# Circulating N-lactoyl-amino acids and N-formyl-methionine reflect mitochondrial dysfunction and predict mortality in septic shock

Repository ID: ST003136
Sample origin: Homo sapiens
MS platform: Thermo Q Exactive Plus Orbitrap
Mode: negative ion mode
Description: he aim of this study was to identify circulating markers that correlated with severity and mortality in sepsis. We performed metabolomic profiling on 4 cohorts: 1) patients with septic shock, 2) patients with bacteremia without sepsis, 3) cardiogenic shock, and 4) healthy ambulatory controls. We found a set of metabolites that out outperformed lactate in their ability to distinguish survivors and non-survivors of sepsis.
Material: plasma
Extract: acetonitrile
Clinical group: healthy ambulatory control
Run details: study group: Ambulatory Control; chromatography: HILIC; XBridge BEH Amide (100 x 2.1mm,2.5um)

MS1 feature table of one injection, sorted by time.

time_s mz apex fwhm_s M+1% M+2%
128 78.921 2.4e5 6 - -
128 554.365 1.8e5 8 - -
128 162.841 1.7e5 10 - -
128 158.845 1.5e5 11 - -
128 220.767 1.5e5 17 - -
128 205.901 9.9e4 8 - -
128 226.956 7.4e4 11 - -
128 298.686 6.8e4 10 - -
128 161.009 6.8e4 13 - -
128 220.894 6.2e4 10 - -
128 207.051 5.5e4 14 - -
128 203.903 4.6e4 8 - -
128 477.149 4.4e4 11 - -
128 294.689 4.1e4 8 - -
128 224.963 4.0e4 10 - -
128 252.764 3.7e4 13 - -
128 622.252 3.5e4 12 - -
128 226.961 3.3e4 5 - -
128 300.683 3.2e4 7 - -
128 156.998 2.9e4 26 - -
129 182.825 5.6e5 12 - -
129 167.852 3.3e5 19 - -
129 222.765 3.2e5 18 - -
129 179.844 2.5e5 16 - -
129 189.004 2.4e5 13 - -
129 181.842 2.4e5 16 - -
129 301.683 2.1e5 16 - -
129 337.004 1.9e5 12 - -
129 461.082 1.8e5 10 19 -
129 339.002 1.7e5 13 - -
129 305.679 1.3e5 16 - -
129 176.850 1.1e5 13 - -
129 218.896 1.1e5 11 - -
129 243.765 9.9e4 13 - -
129 602.263 9.9e4 13 - -
129 151.040 8.4e4 28 - -
129 600.268 8.3e4 13 - -
129 228.954 7.8e4 13 - -
129 296.688 7.6e4 10 - -
129 561.207 7.5e4 12 - -
129 177.128 7.4e4 21 - -
129 182.840 7.2e4 13 - -
129 253.967 6.5e4 12 - -
129 177.870 6.1e4 10 - -
129 270.928 6.0e4 12 - -
129 119.050 5.9e4 40 - -
129 198.799 5.7e4 10 - -
129 678.157 5.0e4 10 - -
129 245.763 4.8e4 12 - -
129 624.249 4.1e4 10 - -
129 179.868 3.7e4 7 - -
129 162.920 3.6e4 12 - -
129 586.335 3.0e4 24 - -
129 145.014 2.9e4 14 - -
130 574.252 8.1e5 13 29 96
130 100.004 7.4e5 14 4 -
130 598.252 2.1e5 13 37 95
130 602.284 1.3e5 14 30 105
130 373.607 1.1e5 11 - -
130 392.180 1.0e5 26 - -
130 531.179 1.0e5 13 26 -
130 529.181 9.0e4 13 30 -
130 447.203 8.3e4 16 - -
130 563.204 6.6e4 12 - -
130 268.930 5.9e4 13 - -
130 181.928 5.9e4 11 - -
130 241.767 4.8e4 12 - -
130 479.148 4.2e4 11 - -
130 196.801 3.6e4 7 - -
130 572.236 3.2e4 7 - -
130 862.552 3.2e4 5 - -
130 505.313 3.1e4 19 - -
130 569.251 2.9e4 7 - -
130 393.024 2.9e4 7 - -
131 248.768 1.8e5 16 - -
131 375.605 1.5e5 11 - -
131 566.366 9.5e4 26 - -
131 413.054 7.7e4 13 - -
131 411.056 6.2e4 13 - -
131 257.078 4.2e4 12 - -
131 567.255 3.2e4 8 - -
132 117.071 2.9e5 17 11 -
132 303.681 2.6e5 16 - -
132 147.066 1.8e5 17 - -
132 232.975 1.0e5 10 - -
132 230.977 1.0e5 10 - -
132 299.685 7.6e4 14 - -
132 564.350 7.1e4 29 - -
132 179.930 5.7e4 11 - -
132 578.258 3.7e4 11 - -
132 160.922 3.2e4 11 - -
132 833.520 3.1e4 10 - -
132 102.056 3.0e4 19 - -
132 190.946 3.0e4 7 - -
134 254.623 5.8e5 29 - -
134 211.072 3.1e5 11 - -
134 557.355 1.1e5 24 - -
134 211.047 7.0e4 15 - -
134 73.997 3.7e4 13 - -
134 628.361 3.3e4 24 - -
134 510.253 2.8e4 24 - -
135 221.118 7.0e5 19 16 -
135 151.051 6.8e5 12 8 -
135 244.968 2.2e5 8 - -
135 199.134 4.3e4 20 - -
135 113.061 3.5e4 53 - -
135 416.022 3.0e4 46 - -
136 133.066 6.5e5 18 10 -
136 391.177 4.8e5 24 - -
136 111.020 3.0e5 12 - -
136 246.966 2.2e5 8 - -
136 449.255 1.4e5 29 - -
136 115.015 1.1e5 12 - -
136 143.021 3.1e4 18 - -
137 255.125 1.9e5 29 - -
137 600.331 1.1e5 26 - -
137 321.003 1.1e5 8 - -
137 319.005 1.0e5 8 - -
137 257.734 7.0e4 5 - -
137 389.161 6.8e4 16 - -
137 204.818 3.5e4 5 - -
137 183.027 3.1e4 8 - -
137 106.047 2.9e4 13 - -
138 73.030 6.0e5 87 4 -
138 134.895 5.1e5 6 - -
138 377.161 4.6e5 20 24 -
138 124.040 3.4e5 16 - -
138 136.892 1.6e5 6 - -
138 562.334 1.6e5 28 - -
138 183.103 1.5e5 23 - -
138 106.044 1.3e5 14 - -
138 375.145 8.8e4 25 - -
138 105.038 8.5e4 20 - -
138 135.895 6.0e4 5 - -
138 564.331 4.9e4 29 - -
138 161.028 4.6e4 28 - -
138 233.155 4.6e4 88 - -
138 213.113 4.5e4 18 - -
138 125.899 3.8e4 15 - -
138 716.451 3.2e4 17 - -
140 167.083 2.0e5 14 - -
140 436.284 1.1e5 14 - -
140 178.815 9.6e4 10 - -
140 445.223 6.8e4 7 - -
140 139.051 4.6e4 36 - -
140 180.813 4.6e4 8 - -
140 223.134 4.5e4 13 - -
140 78.959 4.2e4 36 - -
140 120.057 3.8e4 44 - -
140 112.999 3.7e4 57 - -
140 162.056 3.6e4 21 - -
141 636.350 8.2e4 20 40 -
141 176.817 7.5e4 10 - -
141 581.330 6.1e4 18 - -
141 198.114 6.0e4 11 - -
141 656.273 4.1e4 41 - -
141 199.109 3.9e4 11 - -
141 475.328 3.8e4 16 - -
141 284.112 3.5e4 15 - -
142 556.326 8.0e5 17 - -
142 480.309 7.6e5 22 29 4
142 524.278 6.6e5 14 27 -
142 540.331 3.4e5 22 29 -
142 239.079 1.4e5 12 - -
142 181.051 1.3e5 21 - -
142 175.098 9.9e4 21 - -
142 576.331 9.7e4 22 33 -
142 169.051 9.7e4 18 - -
142 504.309 8.4e4 25 - -
142 596.358 5.1e4 12 - -
142 351.121 4.8e4 11 - -
142 128.072 3.5e4 21 - -
142 433.237 3.5e4 12 - -
142 153.056 3.5e4 25 - -
142 125.061 3.4e4 15 - -
142 125.044 3.3e4 14 - -
142 602.383 3.3e4 7 - -
142 181.054 3.0e4 10 - -
143 500.279 8.0e5 17 28 -
143 478.295 5.4e5 16 28 -
143 552.331 4.0e5 23 28 -
143 173.045 3.4e5 15 7 -
143 498.263 1.2e5 17 - -
143 275.055 9.9e4 11 - -
143 347.186 6.3e4 13 - -
143 526.293 5.8e4 17 - -
143 669.390 5.8e4 12 - -
143 333.171 5.0e4 19 - -
143 277.156 4.7e4 20 - -
143 125.047 4.3e4 6 - -
143 566.384 3.8e4 19 - -
143 216.124 3.4e4 15 - -
144 204.067 7.9e5 22 12 -
144 452.279 7.4e5 21 25 -
144 130.066 7.1e5 17 - -
144 97.041 2.3e5 111 - -
144 132.075 2.0e5 15 - -
144 530.302 1.8e5 15 31 33
144 535.315 7.0e4 23 - -
144 203.129 5.4e4 20 - -
144 379.140 4.3e4 22 - -
144 491.240 3.6e4 15 - -
144 638.330 3.4e4 11 - -
144 277.052 3.4e4 8 - -
144 149.945 3.2e4 18 - -
144 410.240 2.9e4 12 - -
146 127.040 2.1e5 20 - -
146 194.046 9.7e4 17 - -
146 540.365 9.5e4 22 29 -
146 255.631 7.2e4 21 35 -
146 509.300 6.3e4 24 - -
146 502.296 5.8e4 13 - -
146 227.050 5.7e4 18 - -
146 85.066 4.1e4 18 - -
146 578.308 3.5e4 6 - -
146 431.218 3.5e4 13 - -
146 209.022 3.5e4 15 - -
146 183.139 3.4e4 22 - -
146 457.234 2.8e4 9 - -
147 161.046 4.5e5 15 7 -
147 113.024 3.6e5 11 - -
147 526.315 3.6e5 23 28 -
147 554.311 4.7e4 10 - -
147 328.664 3.4e4 20 - -
147 499.266 3.4e4 13 - -
148 260.064 9.5e4 9 - -
149 158.871 4.7e4 12 - -
151 224.057 2.8e5 8 - -
151 169.123 9.3e4 21 - -
151 528.294 4.6e4 10 - -
151 158.993 4.0e4 16 - -
151 196.038 3.0e4 10 - -
152 145.051 2.1e5 11 - -
152 236.093 2.0e5 19 13 -
152 263.044 1.3e5 10 - -
152 98.967 1.1e5 19 - -
152 187.024 8.7e4 9 - -
152 173.987 7.1e4 11 - -
152 164.002 6.5e4 16 - -
152 175.985 5.4e4 16 - -
152 265.041 4.2e4 9 - -
152 296.091 3.6e4 6 - -
152 135.096 3.6e4 12 - -
152 196.062 3.4e4 16 - -
152 297.171 3.4e4 26 - -
152 161.969 3.3e4 13 - -
152 143.916 3.1e4 21 - -
152 287.089 2.9e4 8 - -
153 90.019 5.8e5 5 - -
153 199.098 1.3e5 16 - -
153 227.067 9.7e4 10 - -
153 202.054 9.5e4 13 - -
153 182.989 8.5e4 22 - -
153 106.059 7.6e4 14 - -
153 155.035 7.5e4 13 - -
153 474.262 7.5e4 20 - -
153 185.046 6.4e4 20 - -
153 163.018 5.6e4 15 - -
153 166.039 5.4e4 11 - -
153 180.067 4.7e4 13 - -
153 166.051 4.3e4 22 - -
153 99.926 3.8e4 28 - -
153 168.067 3.8e4 35 - -
153 241.217 3.5e4 88 - -
153 184.000 3.0e4 8 - -
153 227.093 3.0e4 15 - -
153 454.285 2.9e4 19 - -
154 99.007 2.9e5 17 - -
154 176.984 2.6e5 9 - -
154 196.994 2.5e5 10 - -
154 209.046 2.5e5 11 12 -
154 293.176 1.8e5 45 - -
154 147.030 1.7e5 14 - -
154 206.082 1.6e5 13 15 -
154 319.192 1.6e5 11 22 -
154 134.973 1.6e5 10 - -
154 173.957 1.5e5 10 - -
154 95.980 1.3e5 11 - -
154 157.050 1.2e5 13 - -
154 232.979 1.0e5 9 - -
154 198.966 9.9e4 9 - -
154 112.040 9.8e4 15 - -
154 265.108 9.7e4 11 - -
154 88.004 9.5e4 10 - -
154 254.961 9.2e4 9 - -
154 96.978 9.1e4 11 - -
154 159.066 8.4e4 11 - -
154 213.086 7.9e4 6 - -
154 169.087 7.8e4 18 - -
154 193.051 7.5e4 9 - -
154 328.162 7.5e4 27 - -
154 122.976 7.3e4 26 - -
154 204.913 7.0e4 19 - -
154 197.093 6.8e4 20 - -
154 139.007 6.7e4 13 - -
154 125.900 6.1e4 37 - -
154 253.108 6.0e4 17 - -
154 223.020 5.9e4 10 - -
154 172.098 5.9e4 11 - -
154 139.040 5.8e4 24 - -
154 309.135 5.7e4 13 - -
154 201.077 5.5e4 18 - -
154 141.056 5.0e4 14 - -
154 286.974 4.9e4 19 - -
154 497.276 4.9e4 23 - -
154 295.112 4.6e4 11 - -
154 200.986 4.5e4 14 - -
154 121.066 4.5e4 11 - -
154 120.017 4.4e4 14 - -
154 122.036 4.0e4 23 - -
154 264.088 4.0e4 11 - -
154 144.067 3.8e4 28 - -
154 138.056 3.7e4 8 - -
154 265.144 3.6e4 13 - -
154 363.145 3.6e4 10 - -
154 196.025 3.5e4 6 - -
154 136.991 3.4e4 56 - -
154 389.092 3.4e4 13 - -
154 108.046 3.3e4 15 - -
154 181.087 3.3e4 22 - -
154 241.119 3.3e4 14 - -
154 123.045 3.2e4 34 - -
154 172.062 3.1e4 25 - -
154 247.059 3.0e4 5 - -
156 127.999 8.4e5 15 5 -
156 76.970 3.5e5 11 - -
156 204.971 2.4e5 18 - -
156 117.929 2.3e5 17 - -
156 181.009 2.0e5 11 - -
156 154.947 1.8e5 10 - -
156 192.067 1.6e5 13 - -
156 100.988 1.5e5 15 - -
156 288.620 1.5e5 9 32 -
156 246.981 1.2e5 11 - -
156 174.955 1.1e5 9 - -
156 100.986 1.1e5 40 - -
156 114.934 9.7e4 18 - -
156 220.945 8.7e4 19 - -
156 228.932 7.1e4 17 - -
156 199.007 5.5e4 17 - -
156 154.051 5.5e4 15 - -
156 162.960 5.3e4 17 - -
156 122.968 5.1e4 17 - -
156 156.001 5.1e4 60 - -
156 97.030 5.1e4 21 - -
156 286.917 4.8e4 14 - -
156 232.925 4.7e4 6 - -
156 159.009 4.3e4 11 - -
156 101.007 4.3e4 11 - -
156 230.103 4.2e4 16 - -
156 262.955 4.0e4 11 - -
156 149.082 3.9e4 9 - -
156 242.104 3.7e4 13 - -
156 180.952 3.6e4 19 - -
156 285.008 3.4e4 10 - -
156 112.015 3.1e4 16 - -
156 275.023 3.1e4 10 - -
156 192.958 3.0e4 8 - -
156 257.114 3.0e4 23 - -
157 143.035 2.0e5 13 - -
157 202.109 1.8e5 15 - -
157 230.049 1.3e5 10 - -
157 188.939 1.3e5 19 - -
157 164.978 9.4e4 19 - -
157 270.942 9.1e4 17 - -
157 116.063 8.6e4 10 - -
157 171.066 8.2e4 23 - -
157 114.056 8.0e4 18 - -
157 156.955 7.4e4 10 - -
157 158.950 7.4e4 10 - -
157 115.944 6.7e4 10 - -
157 470.289 6.4e4 20 - -
157 471.242 6.3e4 13 - -
157 389.161 6.3e4 13 - -
157 187.098 4.7e4 19 - -
157 185.082 4.5e4 11 - -
157 245.093 4.4e4 14 - -
157 514.285 4.0e4 13 - -
157 127.076 3.8e4 11 - -
157 179.071 3.5e4 16 - -
157 285.207 3.4e4 14 - -
157 214.145 3.4e4 14 - -
157 152.072 3.3e4 9 - -
157 86.997 2.9e4 13 - -
158 113.024 5.0e5 23 5 -
158 149.028 3.5e5 10 8 -
158 331.176 2.1e5 23 20 -
158 161.056 1.6e5 13 - -
158 208.935 1.3e5 17 - -
158 187.061 1.1e5 15 - -
158 158.046 1.1e5 11 - -
158 112.004 1.0e5 9 - -
158 161.082 1.0e5 15 - -
158 154.062 9.9e4 29 - -
158 180.034 8.8e4 13 - -
158 221.067 8.5e4 24 - -
158 189.113 7.5e4 11 - -
158 225.077 6.0e4 13 - -
158 142.996 5.4e4 18 - -
158 537.251 5.0e4 37 - -
